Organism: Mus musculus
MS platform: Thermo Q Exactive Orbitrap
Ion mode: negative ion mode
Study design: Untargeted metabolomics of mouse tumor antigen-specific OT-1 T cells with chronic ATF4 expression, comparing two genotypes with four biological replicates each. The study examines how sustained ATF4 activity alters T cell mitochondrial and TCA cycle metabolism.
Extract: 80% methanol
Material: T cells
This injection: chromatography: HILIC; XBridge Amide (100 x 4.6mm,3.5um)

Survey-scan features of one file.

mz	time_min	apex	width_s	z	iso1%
211.072	10.81	2.4e4	53	-	-
89.009	10.81	1.6e4	24	-	-
131.035	10.83	2.6e5	21	-	-
229.023	10.83	1.7e5	19	-	-
213.049	10.83	1.7e5	22	-	-
89.015	10.83	8.4e4	10	-	-
131.041	10.83	7.6e4	17	-	-
116.067	10.83	7.3e4	24	-	-
131.052	10.83	6.7e4	9	-	-
167.023	10.83	5.9e4	17	-	-
301.056	10.83	5.2e4	12	-	-
191.002	10.83	2.8e4	22	-	-
116.077	10.83	2.8e4	49	-	-
170.082	10.83	2.2e4	25	-	-
190.109	10.83	2.1e4	15	-	-
168.067	10.83	1.8e4	15	-	-
130.082	10.86	2.1e5	83	-	-
95.025	10.86	1.3e5	38	-	-
89.047	10.86	1.2e5	10	-	-
89.034	10.86	6.9e4	14	-	-
238.892	10.86	5.7e4	12	-	-
141.022	10.86	4.0e4	38	-	-
119.030	10.86	3.0e4	53	-	-
164.065	10.86	2.5e4	10	-	-
241.181	10.86	2.1e4	20	-	-
161.036	10.86	2.1e4	12	-	-
136.991	10.86	2.0e4	14	-	-
206.976	10.86	1.8e4	17	-	-
89.113	10.89	3.3e5	14	-	-
130.243	10.89	1.9e5	14	-	-
88.937	10.89	1.1e5	22	-	-
116.203	10.89	6.7e4	14	-	-
116.068	10.89	6.7e4	12	-	-
131.204	10.89	5.7e4	10	-	-
128.187	10.89	4.6e4	21	-	-
130.888	10.89	3.9e4	10	-	-
206.082	10.89	3.6e4	98	-	-
158.061	10.89	1.9e4	17	-	-
88.936	10.92	1.9e5	12	-	-
89.002	10.92	1.6e5	24	-	-
